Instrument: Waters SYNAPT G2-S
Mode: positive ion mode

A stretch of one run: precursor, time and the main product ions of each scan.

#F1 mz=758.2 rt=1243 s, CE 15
**++ 5 to 20%** 147.1,207.0,267.0,283.0,327.0,342.0,415.0,416.0,417.0,429.1,429.1,430.1,431.1,503.1,504.1,758.2,758.2
**+++ 20 to 50%** 221.1,282.0,341.0,355.1
**++++ over 50%** 281.0

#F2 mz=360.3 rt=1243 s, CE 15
**+ up to 5%** 91.1,134.0,145.8,162.7,165.5,179.1,258.9,262.0,267.2,269.3,269.3,280.1,284.1,303.1,342.0,360.7
**++ 5 to 20%** 214.5
**++++ over 50%** 268.3,360.3

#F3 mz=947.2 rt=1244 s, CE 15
**+++ 20 to 50%** 119.1,152.9,329.3,365.0,474.6,478.0,944.8
**++++ over 50%** 75.9,117.4,142.3,238.7,256.1,274.0,399.7,422.9,519.7,572.1,668.0,802.3,867.3,905.5,939.7

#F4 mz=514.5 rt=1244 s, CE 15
**+ up to 5%** 184.3,203.4,241.3,243.4,397.6,422.2,423.5,423.5,423.6,470.3
**++ 5 to 20%** 310.0,311.4,389.0,401.1,403.7,412.0,413.1,421.7,483.7
**+++ 20 to 50%** 240.3,422.5
**++++ over 50%** 514.5

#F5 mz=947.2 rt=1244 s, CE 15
**+++ 20 to 50%** 151.8,302.9,332.1,347.5,353.1,546.5,550.1,590.1,598.5,674.0,675.6,687.8,713.4,895.3
**++++ over 50%** 125.4,152.7,257.4,305.1,408.6,508.0,544.6,947.2

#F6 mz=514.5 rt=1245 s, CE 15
**+ up to 5%** 104.7,116.9,159.9,165.1,241.3,407.9,449.0,468.1,468.3,478.5,488.4
**++ 5 to 20%** 234.4,241.3,305.3,359.9,372.2,423.5,424.5
**+++ 20 to 50%** 240.3,422.5,423.5
**++++ over 50%** 514.5

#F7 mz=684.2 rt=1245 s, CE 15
**++ 5 to 20%** 147.1,222.1,267.0,282.0,325.0,355.1,356.1,357.1,401.0,431.1,432.1,684.2,684.2
**+++ 20 to 50%** 221.1,281.0,342.0,343.0,355.1,429.1,430.1
**++++ over 50%** 207.0,341.0

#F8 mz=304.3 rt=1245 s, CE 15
**++ 5 to 20%** 71.5,91.1,92.1,138.9,144.5,163.1,166.6,177.1,213.2,221.1,223.7,225.4,225.5,241.9,273.5,278.7,286.3
**+++ 20 to 50%** 91.1,142.0,183.1
**++++ over 50%** 212.2,304.3

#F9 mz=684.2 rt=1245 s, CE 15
**++ 5 to 20%** 147.1,149.0,222.1,268.0,282.0,343.0,356.1,401.0,431.1,431.1
**+++ 20 to 50%** 73.0,207.0,221.1,267.0,281.0,342.0,343.0,355.1,429.1,430.1,684.2
**++++ over 50%** 341.0

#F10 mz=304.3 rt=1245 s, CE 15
**++ 5 to 20%** 92.1,177.0,185.2,195.0,240.8,241.8,254.7,267.3
**+++ 20 to 50%** 91.1,284.9
**++++ over 50%** 212.2,304.3,304.3

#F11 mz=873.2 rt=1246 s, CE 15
**++++ over 50%** 51.0,66.6,83.1,93.3,153.8,168.4,172.8,203.6,219.2,270.7,333.9,407.7,420.5,425.5,470.1,474.3,591.6,594.4,622.9,648.9,777.3,810.3

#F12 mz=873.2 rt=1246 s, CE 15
**++++ over 50%** 87.4,158.1,182.6,215.3,313.5,361.8,365.5,418.5,445.7,446.5,447.0,461.6,472.5,503.0,553.0,554.0,565.8,582.0,622.4,776.5,780.9,844.2

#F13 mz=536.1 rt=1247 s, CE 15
**++ 5 to 20%** 80.6,88.1,99.8,130.3,162.7,174.5,182.9,183.4,189.0,249.0,265.0,283.0,284.0,327.0,352.7,415.0,465.3,475.1
**+++ 20 to 50%** 147.1,282.0,341.0
**++++ over 50%** 281.0

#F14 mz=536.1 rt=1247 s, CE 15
**++ 5 to 20%** 170.8,207.0,283.0,283.1,299.1,326.9,327.0,341.0,343.0,355.1,379.8,415.0,417.0,503.1,504.2,519.6,532.0
**+++ 20 to 50%** 147.1,222.1,282.0,282.0
**++++ over 50%** 281.0

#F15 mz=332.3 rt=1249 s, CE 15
**+ up to 5%** 50.4,58.5,59.1,60.0,64.3,83.0,138.9,145.5,156.4,186.0,197.0,198.8,214.8,219.0,219.3,289.9,301.1,332.7
**++ 5 to 20%** 241.3
**+++ 20 to 50%** 91.1
**++++ over 50%** 240.3,332.3

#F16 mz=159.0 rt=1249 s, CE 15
**+++ 20 to 50%** 65.4,103.7,123.5,141.2,153.8,154.5
**++++ over 50%** 94.5,115.1

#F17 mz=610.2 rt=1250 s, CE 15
**++ 5 to 20%** 73.0,147.1,222.1,223.1,265.0,268.0,269.0,282.0,283.0,327.0,357.1,384.9,401.0,402.0,403.0,415.0,610.2
**+++ 20 to 50%** 221.1,281.0,356.1
**++++ over 50%** 267.0,355.1

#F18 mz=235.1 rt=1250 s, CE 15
**++++ over 50%** 98.9,131.0,156.0,177.3,197.0,222.7

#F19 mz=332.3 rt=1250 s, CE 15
**+ up to 5%** 58.1,65.0,91.1,119.1,128.1,136.9,138.9,162.9,191.0,195.0,201.0,240.3,242.3,261.1,330.6,332.5
**++ 5 to 20%** 241.3
**+++ 20 to 50%** 91.1
**++++ over 50%** 240.3,332.3

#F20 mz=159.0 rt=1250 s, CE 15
**+++ 20 to 50%** 61.8,135.0
**++++ over 50%** 101.0,117.0

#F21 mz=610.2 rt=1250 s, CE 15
**++ 5 to 20%** 73.0,207.0,223.1,251.0,268.2,269.0,269.0,282.0,283.0,341.0,402.0,417.0
**+++ 20 to 50%** 147.1,268.0,357.1,401.0,610.2
**++++ over 50%** 221.1,267.0,281.0,355.1,356.1

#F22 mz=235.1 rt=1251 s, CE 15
**++ 5 to 20%** 221.1
**+++ 20 to 50%** 100.9,133.1,158.0,165.1,235.1
**++++ over 50%** 95.2,95.4

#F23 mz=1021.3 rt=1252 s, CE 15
**++++ over 50%** 50.6,53.2,55.0,128.9,143.7,169.7,182.3,273.7,277.8,550.8,677.3,734.3,801.6,836.1,842.2,860.1,868.3,871.1,879.8,902.7,909.2,1016.0

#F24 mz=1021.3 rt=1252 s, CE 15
**++++ over 50%** 179.1,308.1,332.3,344.0,367.7,379.1,491.2,520.4,546.1,552.6,608.9,613.3,650.6,662.7,699.9,806.2,825.4,825.8,832.2,935.0,965.1,984.8

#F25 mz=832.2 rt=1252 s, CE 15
**++ 5 to 20%** 147.1,207.0,221.1,250.8,268.0,415.0,429.1,515.2,601.7,611.5,768.6,823.2,830.1,832.2
**+++ 20 to 50%** 221.1,267.0,282.0,341.0,356.1,357.1
**++++ over 50%** 281.0,355.1

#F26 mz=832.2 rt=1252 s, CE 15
**++ 5 to 20%** 73.0,147.1,148.1,149.0,207.0,282.0,283.0,327.0,328.0,341.0,355.6,356.0,357.1,357.1,429.1,503.1
**+++ 20 to 50%** 221.1,267.0,281.0,356.1,832.2
**++++ over 50%** 355.1

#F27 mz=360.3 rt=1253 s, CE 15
**++ 5 to 20%** 63.1,72.5,86.6,91.1,102.4,107.8,115.3,115.4,123.6,130.4,159.0,200.5,203.2,218.3,218.6,236.4,255.1,261.8,306.1,319.9
**++++ over 50%** 268.3,360.3

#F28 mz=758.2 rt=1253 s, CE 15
**+ up to 5%** 208.0,356.1,430.1
**++ 5 to 20%** 73.0,147.1,267.0,283.0,327.0,341.0,355.1,401.0,415.0,429.1,431.1,503.1,503.1
**+++ 20 to 50%** 207.0,221.1,282.0,341.0,758.2
**++++ over 50%** 281.0

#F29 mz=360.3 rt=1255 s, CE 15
**+ up to 5%** 123.0,135.1,166.8,172.1,268.7,269.3,269.3,275.8,289.4,317.3,328.0,328.9,342.0,354.1,360.5
**++ 5 to 20%** 91.1,128.8
**+++ 20 to 50%** 268.3
**++++ over 50%** 360.3

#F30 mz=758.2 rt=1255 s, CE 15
**++ 5 to 20%** 73.0,283.0,327.0,329.0,342.0,355.1,415.0,416.0,417.0,429.1,430.1,503.1,504.1,505.1,758.2
**+++ 20 to 50%** 147.1,207.0,221.1,282.0,758.2
**++++ over 50%** 281.0,341.0

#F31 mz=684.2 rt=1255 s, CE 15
**++ 5 to 20%** 111.8,222.1,222.1,268.0,325.0,325.0,357.1,431.1,663.1,679.9
**+++ 20 to 50%** 147.1,207.0,221.1,267.0,281.0,342.0,343.0,430.1,684.2
**++++ over 50%** 341.0,355.1,429.1

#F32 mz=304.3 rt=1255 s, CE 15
**++ 5 to 20%** 69.0,80.8,91.1,105.5,108.7,114.0,115.0,152.4,184.2,192.8,193.7,210.6,237.7,252.9,261.8,265.0,280.2
**+++ 20 to 50%** 105.6,140.3,304.3
**++++ over 50%** 91.1,212.2

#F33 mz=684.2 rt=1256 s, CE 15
**++ 5 to 20%** 73.0,208.0,267.0,267.0,268.0,325.0,342.0,355.1,401.0,402.0,430.1
**+++ 20 to 50%** 147.1,207.0,221.1,281.0,342.0,343.0,355.1,431.1,684.2
**++++ over 50%** 341.0,429.1

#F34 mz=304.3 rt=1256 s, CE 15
**++ 5 to 20%** 136.1,138.9,144.9,191.0,212.6,230.2,232.6,254.9
**+++ 20 to 50%** 213.2,304.3
**++++ over 50%** 91.1,212.2,304.3

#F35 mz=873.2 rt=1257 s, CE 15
**++++ over 50%** 118.8,121.5,169.8,175.1,182.5,232.0,272.9,280.8,287.8,289.8,312.5,313.5,398.4,418.5,446.0,446.5,459.7,481.1,558.5,741.9,743.2,862.4

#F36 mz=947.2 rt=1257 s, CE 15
**++++ over 50%** 144.0,212.1,443.7,493.9,496.6,519.5,578.8,644.1,679.0,689.9,715.4,822.3,838.2,839.7,841.2,847.2,853.6,876.2,885.7,910.2,918.5,932.2

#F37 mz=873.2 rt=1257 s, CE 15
**+++ 20 to 50%** 862.8
**++++ over 50%** 248.0,293.6,311.5,317.1,340.0,366.2,417.6,419.5,444.0,466.6,480.0,554.0,555.5,584.1,602.5,660.0,682.0,698.5,744.2,854.0,854.6

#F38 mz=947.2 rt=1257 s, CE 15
**++ 5 to 20%** 88.5,185.8,361.0,517.2
**+++ 20 to 50%** 64.7,184.7,401.6,438.4,495.1,563.2,653.4,789.3,800.2,815.3,930.8,936.4
**++++ over 50%** 232.1,626.6,627.0,643.4,712.4,846.1

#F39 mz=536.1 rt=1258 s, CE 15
**++ 5 to 20%** 71.4,84.4,87.4,154.9,221.1,222.1,265.0,284.0,346.7,354.8,440.5,454.5
**+++ 20 to 50%** 147.1,207.0,265.0,282.0,283.0,327.0,415.0,456.5,503.1
**++++ over 50%** 281.0

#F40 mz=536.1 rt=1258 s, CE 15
**++ 5 to 20%** 73.0,148.1,149.0,165.3,176.2,207.0,221.1,263.9,265.0,267.0,284.7,304.0,328.0,341.0,402.3,460.1
**+++ 20 to 50%** 147.1,282.0,283.0,327.0,415.0
**++++ over 50%** 281.0

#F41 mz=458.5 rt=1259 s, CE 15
**++ 5 to 20%** 53.5,58.2,77.3,85.3,91.1,102.9,116.0,116.3,153.1,212.9,249.8,257.8,298.5,300.7,379.6,394.6,441.3,443.9
**+++ 20 to 50%** 95.3,212.2
**++++ over 50%** 366.4,458.5

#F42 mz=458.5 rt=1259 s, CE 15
**++ 5 to 20%** 99.0,101.0,147.1,183.5,212.2,257.7,258.4,266.4,304.6,356.0,366.4,391.2,410.3,442.4
**+++ 20 to 50%** 91.1,181.4,199.2,327.1,367.4,445.2
**++++ over 50%** 366.4,458.5

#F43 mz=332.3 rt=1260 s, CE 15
**+ up to 5%** 86.8,92.1,93.5,96.7,99.9,104.4,115.5,120.6,138.9,157.8,159.0,165.2,186.1,202.8,219.8,232.9,253.1,282.0
**++ 5 to 20%** 241.3
**+++ 20 to 50%** 91.1,240.3
**++++ over 50%** 332.3

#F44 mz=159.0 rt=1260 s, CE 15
**+++ 20 to 50%** 54.1,99.7,105.1,126.7,146.5
**++++ over 50%** 68.6,93.0,125.3

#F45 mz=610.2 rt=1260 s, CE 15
**+ up to 5%** 269.0,283.0,328.0,415.0
**++ 5 to 20%** 73.0,222.1,249.0,265.0,357.0,357.1,397.1,415.0,610.2
**+++ 20 to 50%** 147.1,268.0,281.0,282.0,401.0
**++++ over 50%** 221.1,267.0,355.1,356.1

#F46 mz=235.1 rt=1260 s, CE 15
**+++ 20 to 50%** 138.9,140.4,196.0,235.1
**++++ over 50%** 102.1,115.1,176.6,235.1

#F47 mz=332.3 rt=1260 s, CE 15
**+ up to 5%** 77.0,92.1,123.0,138.9,149.0,157.0,159.0,177.0,195.0,201.0,202.1,209.0,213.3,216.0,219.0,244.1,261.0,261.1
**++ 5 to 20%** 241.3
**+++ 20 to 50%** 91.1
**++++ over 50%** 240.3,332.3

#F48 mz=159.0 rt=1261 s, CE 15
**++++ over 50%** 60.9,76.4,111.0,115.1,144.1

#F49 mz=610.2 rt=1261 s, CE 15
**+ up to 5%** 265.0,417.0
**++ 5 to 20%** 73.0,147.1,222.1,223.1,251.0,269.0,282.0,283.0,327.0,356.1,401.0,415.0,416.0,610.2
**+++ 20 to 50%** 281.0,356.1,357.1
**++++ over 50%** 221.1,267.0,355.1

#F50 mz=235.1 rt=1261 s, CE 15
**+++ 20 to 50%** 170.2
**++++ over 50%** 235.0,235.1

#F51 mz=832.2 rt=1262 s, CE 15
**++ 5 to 20%** 147.1,149.0,207.0,268.0,269.0,281.0,282.0,289.6,295.1,327.0,341.0,415.0,429.1,500.8,789.4,832.2,832.2
**+++ 20 to 50%** 221.1,267.0,356.1
**++++ over 50%** 281.0,355.1

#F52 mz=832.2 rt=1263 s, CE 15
**++ 5 to 20%** 73.0,147.1,207.0,223.1,268.0,282.0,327.0,356.1,357.1,357.1,415.0,429.1,431.1,478.2,503.1
**+++ 20 to 50%** 221.1,267.0,341.0,356.1,832.2
**++++ over 50%** 281.0,355.1

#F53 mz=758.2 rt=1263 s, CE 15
**++ 5 to 20%** 149.0,207.0,236.6,283.0,326.9,327.0,328.0,328.9,342.0,343.0,356.1,415.0,429.1,500.6,503.1,505.1,758.2
**+++ 20 to 50%** 147.1,221.1,282.0,341.0
**++++ over 50%** 281.0

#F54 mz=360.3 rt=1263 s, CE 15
**+ up to 5%** 75.9,76.9,101.2,115.8,168.6,169.7,222.9,248.1,277.8,298.8,308.2,320.8,320.9,323.1,354.0,355.5
**++ 5 to 20%** 91.1,240.7,260.4,269.3
**+++ 20 to 50%** 268.3
**++++ over 50%** 360.3

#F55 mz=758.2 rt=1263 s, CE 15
**++ 5 to 20%** 73.0,222.1,327.0,342.0,355.1,416.0,429.1,430.1,503.1,504.1,505.1
**+++ 20 to 50%** 147.1,207.0,221.1,267.0,282.0,283.0,327.0,341.0,415.0,758.2
**++++ over 50%** 281.0

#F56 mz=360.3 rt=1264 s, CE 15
**+ up to 5%** 65.0,79.1,136.1,137.1,237.3,269.9,277.3,328.0,343.9,346.3,349.4,360.0,360.2,360.6
**++ 5 to 20%** 91.1,91.1,111.1,124.1,269.3,269.3
**+++ 20 to 50%** 268.3
**++++ over 50%** 360.4

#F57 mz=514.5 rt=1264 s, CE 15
**++ 5 to 20%** 54.1,86.9,137.7,141.6,153.9,177.3,181.1,202.7,236.3,304.4,365.9,367.3,389.6,399.0,401.8
**+++ 20 to 50%** 54.5,240.3,370.1,422.5,422.5,423.5
**++++ over 50%** 514.5

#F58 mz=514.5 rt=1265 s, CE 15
**+ up to 5%** 115.7,155.2,156.0,171.2,212.2,268.3,352.3,422.1,471.5
**++ 5 to 20%** 116.9,157.3,241.3,340.2,343.7,347.0,422.4,423.5,436.4,473.1
**+++ 20 to 50%** 240.3,422.5
**++++ over 50%** 514.5

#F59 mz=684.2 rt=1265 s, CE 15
**++ 5 to 20%** 73.0,208.0,223.1,281.0,281.0,325.0,343.0,355.0,356.1,401.0,430.1,431.1,684.2,684.2
**+++ 20 to 50%** 147.1,207.0,221.1,267.0,342.0,355.1,429.1
**++++ over 50%** 341.0

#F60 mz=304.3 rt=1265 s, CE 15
**++ 5 to 20%** 89.7,97.9,107.6,107.9,132.7,138.9,157.0,201.5,221.6,243.0,253.1,263.9,264.1,274.4,288.8,297.6
**+++ 20 to 50%** 91.1,212.2,212.2,213.2,253.2
**++++ over 50%** 304.3
